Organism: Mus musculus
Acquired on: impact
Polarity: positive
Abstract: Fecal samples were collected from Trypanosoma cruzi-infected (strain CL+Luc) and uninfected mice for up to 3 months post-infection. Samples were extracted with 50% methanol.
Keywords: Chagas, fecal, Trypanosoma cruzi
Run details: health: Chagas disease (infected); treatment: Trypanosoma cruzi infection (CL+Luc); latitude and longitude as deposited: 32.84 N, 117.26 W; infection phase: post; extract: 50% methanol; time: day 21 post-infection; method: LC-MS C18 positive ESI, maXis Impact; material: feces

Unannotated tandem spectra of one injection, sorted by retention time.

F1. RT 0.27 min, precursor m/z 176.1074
70.0708: 100
71.0761: 4
84.0860: 4
86.0648: 4
98.0639: 8
113.0756: 32
114.0594: 8
116.0740: 10
130.1017: 9
159.0815: 9

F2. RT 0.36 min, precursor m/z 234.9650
84.9649: 65
98.9800: 98
116.9912: 29
131.0227: 30
144.9855: 49
158.9310: 33
162.9974: 100
184.0158: 30
190.9927: 51
218.9873: 63

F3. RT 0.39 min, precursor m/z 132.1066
69.0755: 13
70.0747: 5
84.0846: 11
84.9661: 4
85.0891: 5
86.1019: 100
86.9987: 4
105.0062: 6

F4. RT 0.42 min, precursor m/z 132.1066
69.0736: 9
70.0713: 12
73.0707: 4
84.0857: 12
84.9641: 5
86.1013: 100
87.1042: 6

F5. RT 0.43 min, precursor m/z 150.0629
68.9880: 24
82.0188: 25
84.0502: 41
86.9977: 100
105.0076: 86
110.0129: 23
110.0387: 25
123.0168: 22
128.0231: 45
135.0346: 33

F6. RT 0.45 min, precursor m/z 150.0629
68.9874: 27
84.0494: 39
86.9975: 100
96.9930: 32
105.0080: 68
110.0124: 18
110.0400: 22
123.0176: 24
128.0229: 37
135.0340: 30

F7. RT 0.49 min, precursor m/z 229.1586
70.0704: 27
98.9972: 10
105.0069: 12
114.0592: 10
116.0739: 10
117.0083: 17
142.0896: 82
187.0124: 20
205.0232: 24
229.1573: 100

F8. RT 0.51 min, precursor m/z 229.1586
70.0706: 16
86.9969: 10
114.0585: 11
117.0074: 13
131.0232: 9
142.0903: 100
187.0140: 20
205.0221: 24
227.1436: 12
229.1580: 94

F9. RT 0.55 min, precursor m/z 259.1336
84.0855: 100
86.1017: 52
131.0235: 19
132.1055: 31
149.0355: 30
168.1060: 20
170.0839: 26
195.1166: 66
213.1254: 53
231.0379: 28

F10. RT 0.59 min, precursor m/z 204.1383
71.0665: 20
84.0499: 14
84.0854: 30
138.0607: 12
138.9957: 12
157.0045: 12
158.1323: 100
162.0583: 12
182.9838: 24
204.1387: 32

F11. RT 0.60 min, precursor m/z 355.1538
86.1016: 61
118.0896: 10
126.0603: 13
132.1064: 100
133.1074: 10
138.0588: 27
144.0693: 9
162.0600: 69
186.0789: 16
204.0909: 14

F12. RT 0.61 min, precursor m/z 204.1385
71.0557: 12
71.0670: 14
84.0853: 22
120.9840: 22
138.9932: 21
157.0063: 20
158.1330: 100
182.9840: 30
200.9936: 11
204.1365: 48

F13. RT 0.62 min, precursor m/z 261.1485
84.0859: 47
86.1017: 100
130.0545: 16
130.0911: 10
132.1062: 60
168.1060: 7
173.0335: 8
195.1165: 15
199.1101: 7
213.1264: 12

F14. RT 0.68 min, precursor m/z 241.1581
84.0858: 22
110.0745: 7
128.1109: 7
136.0810: 19
144.0461: 7
150.0578: 31
162.0593: 30
165.0653: 8
196.1004: 18
241.1586: 100

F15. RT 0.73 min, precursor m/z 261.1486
84.0500: 19
84.0859: 48
86.1012: 100
129.1073: 14
130.0528: 22
130.0911: 22
147.1183: 11
148.0648: 31
213.1246: 10
246.0880: 13

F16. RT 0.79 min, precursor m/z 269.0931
110.0390: 2
120.0841: 2
135.0345: 2
136.0664: 15
137.0499: 100
138.0521: 4
150.0602: 2
152.0609: 10
198.0183: 4
244.0222: 2

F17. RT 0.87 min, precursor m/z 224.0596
84.0855: 3
106.0690: 4
107.0531: 2
116.0532: 14
134.0640: 22
144.0489: 17
162.0586: 100
163.0616: 7
164.0373: 9

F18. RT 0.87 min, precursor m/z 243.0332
134.0637: 20
144.0482: 11
162.0588: 100
163.0612: 14
172.0103: 11
190.0215: 19
208.0330: 24
226.0412: 17
236.0247: 13
241.1566: 9

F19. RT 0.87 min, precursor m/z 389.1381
86.1018: 2
103.0589: 4
120.0849: 100
121.0881: 11
131.0529: 4
149.0627: 6
162.0582: 8
166.0901: 68
167.0933: 6

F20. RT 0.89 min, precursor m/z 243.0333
116.0546: 11
134.0636: 20
162.0585: 100
163.0626: 9
172.0127: 9
190.0211: 16
208.0321: 23
226.0420: 17
236.0250: 12
241.1575: 11

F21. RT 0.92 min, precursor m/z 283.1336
120.0850: 100
123.0500: 12
123.0939: 13
136.0796: 49
146.0658: 24
147.0471: 12
152.0606: 70
165.0585: 40
177.0578: 12
188.0741: 26

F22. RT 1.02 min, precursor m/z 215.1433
70.0707: 42
72.0865: 35
84.0848: 3
84.9639: 17
116.0750: 100
125.0758: 6
130.0898: 4
147.1161: 4

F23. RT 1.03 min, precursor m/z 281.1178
84.0863: 8
103.0585: 11
120.0849: 100
130.0913: 5
136.0801: 8
150.0828: 5
151.1266: 8
152.0604: 4
165.0603: 4
235.1845: 11

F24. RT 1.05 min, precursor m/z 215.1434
70.0708: 40
72.0865: 44
84.0850: 10
84.9640: 13
86.1027: 7
102.9753: 5
116.0746: 100
117.0782: 6
125.0751: 10
141.0704: 3

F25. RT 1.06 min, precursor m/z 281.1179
70.0709: 8
84.0865: 12
103.0578: 16
110.0764: 8
120.0848: 100
121.0900: 8
130.0898: 7
136.0799: 13
151.1278: 12
235.1821: 24

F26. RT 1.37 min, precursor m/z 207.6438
118.0695: 6
128.0535: 57
138.9678: 6
144.0479: 22
146.0638: 100
147.0670: 9
148.0432: 18
162.0590: 16
174.9882: 15
184.9746: 11

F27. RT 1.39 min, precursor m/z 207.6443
84.0857: 7
118.0701: 10
128.0535: 40
144.0481: 11
146.0639: 100
147.0646: 6
148.0420: 16
162.0584: 24
174.9881: 13
176.9882: 7

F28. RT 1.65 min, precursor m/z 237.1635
84.0854: 7
107.0537: 100
108.0589: 6
183.9160: 7
185.9326: 6
198.9325: 9
203.9427: 11
216.9438: 8
220.1359: 12
234.9549: 35

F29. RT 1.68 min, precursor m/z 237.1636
72.0865: 11
107.0537: 100
108.0584: 10
121.0684: 6
183.9165: 7
198.9281: 5
203.9408: 6
216.9422: 10
220.1363: 22
234.9548: 38

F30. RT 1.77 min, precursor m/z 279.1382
84.0855: 5
91.0595: 20
114.0585: 4
116.0753: 17
119.0531: 16
134.0673: 7
136.0800: 100
137.0829: 4
186.9391: 4
235.9570: 7

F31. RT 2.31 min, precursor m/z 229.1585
70.0711: 39
72.0855: 10
84.0850: 10
86.1008: 67
110.0771: 19
116.0747: 100
120.0855: 6
158.0967: 7
174.9901: 6
176.9857: 5

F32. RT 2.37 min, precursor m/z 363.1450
84.0869: 9
86.0406: 14
110.0745: 12
136.0793: 14
148.0446: 7
150.0589: 8
260.1050: 28
278.1147: 40
304.0958: 100
305.0989: 19

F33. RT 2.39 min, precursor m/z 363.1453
86.0404: 13
86.1010: 8
110.0767: 6
136.0799: 12
232.1097: 7
260.1059: 37
261.1081: 6
278.1151: 37
304.0956: 100
305.0977: 7

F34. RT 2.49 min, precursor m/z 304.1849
85.0339: 42
86.1017: 39
100.0804: 100
102.0963: 35
125.0644: 56
132.1045: 23
136.0802: 19
143.0747: 24
145.1019: 51
146.0846: 34

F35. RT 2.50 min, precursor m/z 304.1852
85.0338: 26
86.1013: 23
100.0805: 100
102.0961: 17
125.0635: 53
132.1053: 17
143.0736: 22
145.1017: 34
146.0860: 25
227.0934: 20

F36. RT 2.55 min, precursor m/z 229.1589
70.0708: 31
72.0867: 16
84.0865: 3
86.1015: 51
116.0749: 100
117.0782: 4

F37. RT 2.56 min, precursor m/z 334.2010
84.0496: 16
86.1008: 17
102.0601: 42
112.0794: 15
130.0907: 100
132.1072: 21
155.0858: 17
173.0959: 29
175.1121: 32
233.1540: 13

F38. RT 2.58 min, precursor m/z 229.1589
70.0709: 34
72.0863: 18
84.0859: 3
86.1013: 55
116.0749: 100
117.0783: 3
149.0654: 2

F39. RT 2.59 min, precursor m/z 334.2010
74.0661: 17
86.1020: 40
102.0600: 31
112.0802: 20
130.0909: 100
132.1063: 29
136.0792: 17
173.0963: 23
175.1117: 44
233.1530: 22

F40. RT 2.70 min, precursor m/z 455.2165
116.0746: 13
162.0599: 8
195.0798: 55
196.0842: 7
223.0744: 100
224.0785: 12
264.0201: 6
282.0323: 8
294.1459: 9
322.1427: 11

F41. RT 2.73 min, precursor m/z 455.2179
116.0745: 12
162.0588: 27
195.0795: 59
196.0820: 9
223.0745: 100
224.0784: 15
246.0128: 13
264.0210: 33
282.0311: 67
283.0336: 10

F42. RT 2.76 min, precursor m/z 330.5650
162.0591: 100
163.0623: 9
202.0211: 9
210.0470: 8
220.0316: 11
238.0417: 13
246.0107: 9
256.0525: 11
264.0211: 19
282.0317: 37

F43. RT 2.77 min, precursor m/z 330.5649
162.0590: 100
163.0621: 9
202.0208: 9
210.0471: 8
220.0319: 11
238.0415: 11
246.0116: 8
256.0519: 10
264.0212: 19
282.0314: 35

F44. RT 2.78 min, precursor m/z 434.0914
162.0589: 52
163.0625: 5
190.0537: 8
208.0637: 13
230.0457: 100
231.0489: 6
246.0107: 6
264.0210: 14
282.0315: 27
300.0426: 4

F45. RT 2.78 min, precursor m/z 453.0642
162.0591: 38
195.0806: 32
208.0639: 15
223.0747: 59
246.0143: 25
256.0537: 16
264.0210: 52
282.0318: 100
300.0417: 13
453.0628: 16

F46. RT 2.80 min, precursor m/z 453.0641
86.1012: 12
162.0591: 47
195.0794: 27
223.0749: 57
238.0423: 15
245.1899: 14
246.0134: 23
256.0532: 13
264.0204: 53
282.0317: 100

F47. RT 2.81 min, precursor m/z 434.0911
162.0588: 57
163.0625: 7
190.0533: 9
208.0637: 13
230.0456: 100
231.0493: 6
246.0109: 6
264.0209: 14
282.0314: 28
283.0346: 4

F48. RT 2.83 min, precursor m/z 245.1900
86.1014: 31
144.0484: 17
162.0588: 100
174.0268: 10
192.0369: 9
202.0199: 16
210.0470: 19
220.0322: 16
228.0571: 10
238.0418: 24

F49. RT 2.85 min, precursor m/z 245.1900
84.0861: 11
86.1014: 90
134.0640: 10
144.0485: 16
162.0587: 100
202.0207: 13
210.0466: 19
220.0316: 17
228.0582: 12
238.0415: 19

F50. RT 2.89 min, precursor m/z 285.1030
86.1017: 19
156.0723: 18
159.0957: 26
171.0952: 32
185.0993: 14
186.1053: 20
214.1011: 100
242.0964: 15
260.1061: 25
285.0997: 63

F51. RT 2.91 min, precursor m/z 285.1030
86.1018: 36
129.1057: 19
143.1223: 32
156.0713: 22
159.0962: 32
171.0945: 39
186.1058: 29
214.1006: 100
260.1061: 22
285.1019: 70

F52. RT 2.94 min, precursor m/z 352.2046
86.1012: 100
110.0763: 47
129.1068: 72
136.0793: 63
147.1163: 42
156.1053: 42
165.0591: 41
182.0856: 43
187.1482: 50
201.1264: 84

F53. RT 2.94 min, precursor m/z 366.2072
70.0711: 25
84.0854: 20
86.1017: 43
100.0807: 22
110.0755: 66
120.0849: 100
129.1058: 17
130.0905: 19
136.0803: 24
147.1166: 23

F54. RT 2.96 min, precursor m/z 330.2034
86.1011: 22
110.0756: 23
116.0746: 15
120.0849: 100
129.1060: 16
136.0791: 14
156.0802: 28
167.0736: 18
173.1317: 51
187.1482: 15

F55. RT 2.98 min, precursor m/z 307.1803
70.0715: 100
72.0868: 19
84.0857: 34
86.1012: 31
112.0907: 74
120.0848: 21
128.0754: 48
130.0905: 25
137.0635: 37
170.1003: 19

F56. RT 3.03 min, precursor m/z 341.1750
86.1023: 39
108.0490: 94
110.0754: 42
122.0650: 29
126.0590: 61
138.0591: 49
162.0587: 67
166.0546: 100
297.1475: 91
341.1736: 67

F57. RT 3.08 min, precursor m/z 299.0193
150.0048: 32
152.0213: 8
177.0153: 26
177.9990: 37
193.9763: 12
196.0096: 84
235.0027: 100
236.0055: 10
236.9992: 8
281.0071: 26

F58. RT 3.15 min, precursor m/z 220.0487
107.0538: 9
128.0538: 47
132.0478: 16
145.0575: 10
146.0638: 100
147.0687: 9
174.0233: 8
184.0107: 12
202.0204: 32
204.0366: 11

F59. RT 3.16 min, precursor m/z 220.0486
105.0756: 9
118.0690: 12
128.0538: 36
129.0532: 9
132.0480: 9
146.0638: 100
147.0703: 10
156.0605: 9
184.0113: 14
202.0208: 37

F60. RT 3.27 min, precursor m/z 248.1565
84.0862: 14
107.0529: 13
112.1169: 21
113.0759: 12
131.0540: 13
155.1218: 62
182.0756: 9
210.0711: 17
225.0945: 100
226.0979: 12

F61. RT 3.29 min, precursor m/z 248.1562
84.0864: 19
91.0596: 12
107.0536: 14
112.1169: 26
113.0761: 14
131.0532: 13
155.1219: 59
210.0701: 17
225.0948: 100
226.0972: 16

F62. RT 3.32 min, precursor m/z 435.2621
70.0707: 42
86.1016: 97
129.1056: 37
185.1689: 86
199.1116: 99
204.1369: 62
215.1428: 31
227.1059: 100
301.1533: 31
318.1817: 57

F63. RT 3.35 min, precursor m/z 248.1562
84.0858: 14
107.0534: 15
112.1163: 25
113.0753: 13
120.0610: 10
131.0532: 12
155.1217: 61
210.0707: 15
225.0936: 100
226.0971: 15

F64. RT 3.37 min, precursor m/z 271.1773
84.0857: 17
107.0533: 100
112.1164: 32
135.0475: 17
150.0716: 48
155.1222: 56
163.0793: 25
165.0942: 20
191.0735: 41
206.1204: 12

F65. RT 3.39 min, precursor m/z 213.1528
79.0595: 14
83.0540: 6
91.0590: 9
93.0749: 22
105.0494: 7
107.0899: 19
133.1051: 13
135.1209: 100
136.1236: 6
149.1360: 5

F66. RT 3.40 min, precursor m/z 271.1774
84.0863: 15
107.0538: 100
112.1168: 32
113.0764: 9
135.0476: 18
150.0717: 49
155.1218: 44
163.0795: 16
165.0947: 19
191.0738: 40

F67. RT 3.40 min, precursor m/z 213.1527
79.0593: 17
81.0758: 8
91.0587: 10
93.0745: 28
105.0499: 8
105.0749: 10
107.0904: 23
133.1059: 16
135.1208: 100
151.1159: 8

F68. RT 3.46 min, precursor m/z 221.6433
107.0536: 100
108.0567: 7
116.0536: 6
121.0691: 5
134.0635: 9
144.0482: 15
148.0433: 5
162.0586: 65
163.0619: 4
206.1215: 21

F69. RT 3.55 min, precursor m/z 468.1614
137.0640: 6
205.1361: 4
206.1218: 25
235.1477: 6
236.1314: 28
277.1942: 5
306.2208: 4
307.2041: 5
455.2549: 5
468.1596: 100

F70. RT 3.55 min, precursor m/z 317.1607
86.1010: 22
110.0770: 9
120.0834: 16
147.1209: 9
159.0951: 17
175.0846: 9
188.0783: 9
245.1406: 100
246.1398: 9
317.1597: 97

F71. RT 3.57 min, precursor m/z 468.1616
137.0642: 10
205.1372: 4
206.1212: 29
235.1479: 5
236.1316: 21
277.1958: 5
306.2202: 4
307.2051: 4
455.2572: 10
468.1598: 100

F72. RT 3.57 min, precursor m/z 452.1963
86.1023: 23
120.0846: 14
136.0799: 13
188.0390: 14
239.1790: 25
260.0599: 13
273.1704: 21
299.1853: 63
300.1899: 15
452.1924: 100

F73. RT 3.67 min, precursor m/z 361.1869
70.0701: 3
86.1014: 4
110.0760: 8
120.0855: 7
136.0788: 3
147.1186: 3
159.0958: 3
289.1648: 100
290.1693: 12
361.1856: 68

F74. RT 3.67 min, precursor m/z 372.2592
86.1014: 45
120.0863: 22
130.0907: 21
147.1177: 22
148.0794: 59
166.0911: 100
185.1681: 15
254.1496: 18
260.2007: 15
303.1430: 43

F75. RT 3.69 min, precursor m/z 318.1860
107.0527: 19
120.0841: 34
130.0689: 23
132.0856: 42
144.0861: 43
149.0656: 16
150.0967: 26
159.0952: 100
175.0776: 16
195.0920: 20

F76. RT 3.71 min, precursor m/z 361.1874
86.1014: 19
110.0767: 8
116.0743: 6
120.0840: 9
193.1623: 7
221.1583: 6
223.1602: 6
289.1662: 100
290.1702: 18
361.1857: 76

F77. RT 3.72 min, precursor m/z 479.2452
116.0749: 32
120.0849: 41
126.0260: 30
175.1154: 29
187.1475: 100
193.1255: 30
215.1419: 30
263.1428: 35
354.2302: 66
479.2436: 68

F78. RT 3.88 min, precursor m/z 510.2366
120.0853: 10
188.0386: 11
215.1292: 16
260.0591: 23
273.1687: 22
331.2118: 19
357.2272: 48
376.1414: 14
434.1847: 12
510.2351: 100

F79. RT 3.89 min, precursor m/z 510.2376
120.0851: 12
188.0390: 15
215.1291: 12
260.0579: 17
273.1707: 24
331.2120: 17
357.2263: 40
376.1437: 13
434.1838: 13
510.2346: 100

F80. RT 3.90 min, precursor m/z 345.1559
86.1019: 6
110.0759: 5
124.0808: 4
147.1188: 5
159.0933: 4
273.1329: 88
274.1358: 9
287.1472: 11
299.1021: 4
345.1535: 100

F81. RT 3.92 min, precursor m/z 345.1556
86.1028: 9
105.0762: 6
133.1064: 13
145.1051: 10
147.1201: 10
215.1306: 7
273.1335: 100
287.1504: 11
327.1042: 10
345.1543: 82

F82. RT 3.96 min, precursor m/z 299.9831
177.0148: 50
189.9660: 31
193.9756: 36
203.0290: 9
207.9768: 55
225.9874: 79
235.0014: 100
236.0058: 17
243.9977: 70
281.0076: 26

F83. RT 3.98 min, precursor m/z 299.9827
177.0152: 47
189.9666: 30
193.9751: 31
207.9767: 51
225.9876: 69
235.0021: 100
236.0068: 15
243.9980: 69
281.0063: 28
283.9747: 9

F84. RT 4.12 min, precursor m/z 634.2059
281.0080: 17
518.2263: 4
522.2489: 2
534.2211: 6
536.2363: 100
537.2398: 36
538.2369: 9
554.2488: 8
555.2523: 2

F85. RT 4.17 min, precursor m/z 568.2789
260.0574: 17
273.1683: 21
318.1025: 13
331.2097: 22
376.1395: 12
389.2515: 17
415.2707: 26
434.1834: 24
536.2356: 9
568.2774: 100

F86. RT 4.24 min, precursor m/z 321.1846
108.0853: 72
126.0949: 26
136.0802: 81
148.0800: 55
150.0951: 100
166.0900: 36
168.1064: 64
178.0905: 38
194.0856: 30
196.1010: 27

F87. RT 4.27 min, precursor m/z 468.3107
110.0753: 55
156.0804: 100
157.0813: 8
180.1046: 8
343.1667: 7
344.1738: 34
345.1816: 46
346.1818: 8
466.2900: 11
468.3069: 52

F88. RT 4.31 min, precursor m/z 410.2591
109.1070: 7
131.0742: 15
135.1227: 8
145.0326: 45
147.0480: 48
148.0544: 8
177.0579: 100
178.0622: 7
265.1569: 10
381.0234: 9

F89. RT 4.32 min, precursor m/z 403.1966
273.1375: 3
273.1711: 10
331.1755: 100
332.1772: 17
333.1824: 2
345.1909: 12
346.1965: 2
403.1954: 84

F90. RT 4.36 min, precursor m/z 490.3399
85.0334: 10
86.1010: 10
185.1682: 16
213.1634: 11
265.2188: 10
275.2036: 8
279.1705: 7
293.2132: 20
345.1466: 13
490.3394: 100

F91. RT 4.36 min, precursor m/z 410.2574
85.0333: 59
123.0483: 84
144.1062: 12
149.0631: 14
163.0790: 17
221.1568: 22
249.1519: 77
250.1542: 15
351.1839: 23
410.2556: 100

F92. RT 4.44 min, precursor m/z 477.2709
126.0261: 5
133.1051: 4
135.1210: 4
301.1574: 13
329.1503: 8
351.1856: 6
405.2474: 75
406.2513: 17
475.2627: 4
477.2665: 100

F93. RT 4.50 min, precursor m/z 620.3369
206.1208: 25
277.1942: 18
373.1790: 24
454.2726: 17
466.2357: 100
467.2414: 50
468.2504: 29
472.2821: 13
591.3198: 38
592.3226: 12

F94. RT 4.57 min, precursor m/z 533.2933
85.0335: 14
126.0261: 39
144.1056: 14
229.1622: 9
247.1717: 25
372.1850: 11
407.2927: 13
408.2766: 67
409.2805: 20
533.2897: 100

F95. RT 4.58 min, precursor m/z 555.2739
144.1054: 14
148.0075: 100
190.1262: 20
286.1803: 27
371.1851: 34
394.1661: 23
426.1920: 16
496.2007: 42
552.2279: 13
555.2717: 90

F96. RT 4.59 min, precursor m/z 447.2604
110.0761: 4
124.0801: 4
140.1119: 3
145.1051: 3
253.1959: 4
271.2093: 3
375.2368: 100
376.2394: 20
445.2576: 8
447.2576: 90

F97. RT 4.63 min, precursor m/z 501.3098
86.1017: 12
98.1012: 25
116.0743: 20
134.1006: 17
217.1729: 59
218.1752: 12
229.1581: 11
245.1670: 100
246.1702: 19
273.1620: 57

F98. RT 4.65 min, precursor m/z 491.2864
126.0256: 2
209.1353: 3
233.1688: 3
351.1866: 3
369.1971: 3
419.2627: 72
420.2660: 16
421.2730: 3
489.3160: 3
491.2841: 100

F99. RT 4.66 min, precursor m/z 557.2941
85.0339: 8
126.0259: 13
144.1058: 12
148.0074: 31
373.2005: 9
431.2923: 9
432.2766: 39
433.2796: 14
498.2138: 11
557.2891: 100

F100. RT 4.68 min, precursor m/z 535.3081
85.0334: 10
121.1050: 8
126.0260: 32
144.1060: 13
231.1768: 7
249.1873: 28
409.3078: 13
410.2918: 76
411.2956: 23
535.3054: 100

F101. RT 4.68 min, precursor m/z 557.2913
144.1053: 12
148.0077: 78
288.1949: 15
373.2007: 24
396.1831: 13
428.2087: 10
432.2766: 21
498.2129: 28
554.2466: 11
557.2874: 100

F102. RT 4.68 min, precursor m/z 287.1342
85.0336: 61
103.0443: 7
121.1052: 6
144.1045: 16
162.1163: 63
163.9736: 52
181.9824: 83
199.9931: 100
218.0020: 22
254.0035: 12

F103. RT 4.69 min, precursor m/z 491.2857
149.1000: 3
287.1651: 4
367.1297: 18
368.1354: 10
369.1938: 3
405.1967: 3
419.2633: 52
420.2657: 14
433.2763: 3
491.2832: 100

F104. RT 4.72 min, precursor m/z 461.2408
126.0268: 8
130.0530: 15
144.1080: 10
148.0637: 9
159.1196: 8
331.2122: 22
389.2169: 91
390.2230: 16
403.2305: 14
461.2379: 100

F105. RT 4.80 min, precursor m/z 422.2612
95.0904: 24
126.0261: 100
135.1207: 23
145.1048: 22
159.1214: 24
197.1377: 27
351.2342: 31
353.2498: 48
369.2465: 46
371.2589: 63

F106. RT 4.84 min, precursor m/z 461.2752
389.2521: 100
390.2557: 25
391.2571: 3
461.2727: 92

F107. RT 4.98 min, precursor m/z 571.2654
182.0850: 3
471.3083: 10
472.3138: 3
517.2272: 4
522.2770: 6
535.2388: 8
553.2519: 28
554.2540: 11
569.2463: 17
571.2626: 100

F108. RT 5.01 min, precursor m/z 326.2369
86.1017: 93
93.0749: 44
107.0903: 38
131.0885: 29
132.1060: 87
133.1059: 100
135.1209: 54
149.1367: 47
159.1208: 41
177.1310: 35

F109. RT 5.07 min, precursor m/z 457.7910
109.1075: 12
131.0753: 11
133.1046: 10
147.1200: 12
149.0993: 21
161.1358: 11
355.2654: 15
389.2520: 100
431.2659: 14
447.2433: 12

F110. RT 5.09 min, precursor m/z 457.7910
121.1053: 16
131.0749: 17
133.1045: 12
135.1229: 12
147.1194: 12
149.1009: 35
161.1364: 15
355.2643: 31
389.2522: 100
447.2407: 12

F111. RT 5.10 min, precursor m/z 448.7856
159.1211: 36
161.1346: 18
353.2491: 18
355.2653: 73
356.2681: 16
411.2206: 26
429.2332: 56
445.2297: 45
446.3977: 20
447.2431: 100

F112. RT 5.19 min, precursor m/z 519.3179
447.2941: 66
448.2977: 16
449.3003: 3
519.3146: 100

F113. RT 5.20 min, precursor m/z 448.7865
147.1214: 8
159.1208: 13
355.2653: 28
356.2682: 11
373.2756: 8
429.2320: 33
430.2371: 12
445.2260: 12
446.2757: 9
447.2430: 100

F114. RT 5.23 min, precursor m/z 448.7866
147.1212: 10
159.1205: 18
355.2648: 35
356.2674: 12
411.2224: 11
429.2326: 36
430.2370: 10
445.2270: 11
446.2750: 12
447.2429: 100

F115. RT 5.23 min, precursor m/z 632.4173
337.2538: 9
355.2637: 63
356.2683: 18
373.2757: 19
429.2340: 13
445.2265: 10
447.2429: 37
448.2449: 10
465.2518: 28
632.4131: 100

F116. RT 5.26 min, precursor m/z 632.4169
337.2540: 15
355.2656: 71
356.2694: 18
373.2755: 27
429.2336: 14
445.2253: 19
447.2437: 40
463.2377: 16
465.2541: 30
632.4156: 100

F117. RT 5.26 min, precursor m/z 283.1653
159.1208: 17
177.0162: 35
193.9764: 19
196.1000: 16
200.1176: 15
206.1187: 47
215.1235: 75
224.1280: 100
233.1330: 27
235.0029: 72

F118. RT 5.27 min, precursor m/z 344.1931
139.0251: 12
154.1625: 4
155.1471: 14
222.1889: 36
223.1725: 7
238.1637: 5
239.1500: 100
240.1542: 12
240.1999: 8
344.1915: 6
